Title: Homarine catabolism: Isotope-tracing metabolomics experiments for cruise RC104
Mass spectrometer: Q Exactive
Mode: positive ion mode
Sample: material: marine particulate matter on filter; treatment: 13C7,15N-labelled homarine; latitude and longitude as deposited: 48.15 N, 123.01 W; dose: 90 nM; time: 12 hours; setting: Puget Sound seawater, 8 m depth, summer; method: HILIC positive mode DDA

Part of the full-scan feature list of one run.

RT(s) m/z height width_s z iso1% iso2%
1049 99.0920 6.6e3 11 - - -
1050 158.1539 9.6e3 92 - - -
1050 106.0379 9.4e3 26 - - -
1052 237.9539 8.1e3 12 - - -
1053 123.3941 1.0e4 32 - - -
1053 83.0393 1.0e4 28 - - -
1053 122.9697 8.5e3 47 - - -
1053 164.6117 7.2e3 15 - - -
1054 112.0997 9.7e3 33 - - -
1054 145.0276 8.7e3 12 - - -
1054 409.9838 7.9e3 38 - - -
1056 115.0602 1.2e4 78 - - -
1056 308.9901 1.1e4 81 - - -
1056 329.9639 8.2e3 68 - - -
1056 112.0876 7.6e3 25 - - -
1056 539.8725 6.9e3 11 - - -
1056 454.9602 6.5e3 43 - - -
1057 94.0516 7.2e3 15 - - -
1058 418.9515 1.1e4 59 - - -
1058 396.3944 8.7e3 43 - - -
1058 95.0859 8.0e3 36 - - -
1058 245.9684 6.7e3 17 - - -
1060 259.0081 8.6e3 115 - - -
1060 495.8831 7.3e3 25 - - -
1061 497.9181 1.1e4 183 - - -
1061 234.1851 9.6e3 75 - - -
1061 72.0853 8.3e3 44 - - -
1061 294.9786 7.5e3 11 - - -
1061 109.1015 7.3e3 8 - - -
1061 74.1010 7.2e3 7 - - -
1061 150.0266 6.6e3 21 - - -
1063 123.0490 3.7e4 31 - - -
1063 303.9587 1.4e4 32 - - -
1063 558.9174 1.3e4 25 - - -
1063 139.0281 1.0e4 5 - - -
1063 359.1382 9.8e3 28 - - -
1064 663.8609 1.1e4 22 - - -
1064 224.9872 9.5e3 131 - - -
1064 252.1439 8.5e3 14 - - -
1064 221.9867 7.1e3 10 - - -
